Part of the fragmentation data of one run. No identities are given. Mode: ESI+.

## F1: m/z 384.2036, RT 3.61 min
DOMINANT [> 50 %]: 384.2016 | INTERMEDIATE [10–50 %]: 381.6927 | MINOR [≤ 10 %]: 295.1912

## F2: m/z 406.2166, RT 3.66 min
DOMINANT [> 50 %]: 406.2156 | MINOR [≤ 10 %]: 177.1079, 403.7087

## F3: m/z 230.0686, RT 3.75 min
DOMINANT [> 50 %]: 105.0322, 160.9898, 178.9993 | INTERMEDIATE [10–50 %]: 149.0581, 161.9926, 197.0101, 215.0214 | MINOR [≤ 10 %]: 77.0373, 100.9886, 106.0331, 117.0000, 119.0002, 145.0159, 147.9817, 148.9842, 163.0246, 165.9924, 179.9698, 180.0034, 184.0038

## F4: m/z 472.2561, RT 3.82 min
DOMINANT [> 50 %]: 472.2556 | MINOR [≤ 10 %]: 89.0596, 133.0799, 144.0744, 196.0832, 218.0928, 233.0802, 240.1107, 261.1093, 469.2445, 469.7511

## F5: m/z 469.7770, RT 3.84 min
DOMINANT [> 50 %]: 89.0563, 261.1100, 467.3153

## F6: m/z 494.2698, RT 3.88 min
DOMINANT [> 50 %]: 494.2693 | MINOR [≤ 10 %]: 166.0889, 233.0613, 491.2648, 491.7577, 492.2425

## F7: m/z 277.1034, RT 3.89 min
DOMINANT [> 50 %]: 232.1694 | INTERMEDIATE [10–50 %]: 119.0701, 120.0785, 130.0638, 132.0806, 214.1570, 215.1605, 233.1674 | MINOR [≤ 10 %]: 91.0520, 103.0529, 107.0462, 117.0697, 144.0778, 156.0773, 191.0591, 212.9453

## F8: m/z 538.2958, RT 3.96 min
DOMINANT [> 50 %]: 538.2952 | MINOR [≤ 10 %]: 89.0591, 129.0994, 133.0828, 135.0036, 144.0767, 177.1088, 535.2821, 535.7831, 536.3021

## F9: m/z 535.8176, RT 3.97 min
DOMINANT [> 50 %]: 536.2974

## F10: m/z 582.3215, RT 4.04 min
DOMINANT [> 50 %]: 582.3227 | MINOR [≤ 10 %]: 89.0585, 133.0835, 192.0735, 337.1111, 579.3163

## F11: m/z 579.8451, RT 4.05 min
DOMINANT [> 50 %]: 337.1009, 521.2733

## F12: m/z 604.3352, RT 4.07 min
DOMINANT [> 50 %]: 604.3367 | MINOR [≤ 10 %]: 144.0757, 601.3318, 601.8306, 602.3137

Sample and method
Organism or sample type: Homo sapiens
Mass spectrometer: maXis
Study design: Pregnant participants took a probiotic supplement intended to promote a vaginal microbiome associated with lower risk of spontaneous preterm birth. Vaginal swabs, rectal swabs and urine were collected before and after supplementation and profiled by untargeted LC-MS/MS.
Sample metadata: treatment: after probiotic supplement; method: C18 RP-UHPLC, positive, Bruker maXis Impact; clinical group: pregnant; material: vaginal swab
Dataset: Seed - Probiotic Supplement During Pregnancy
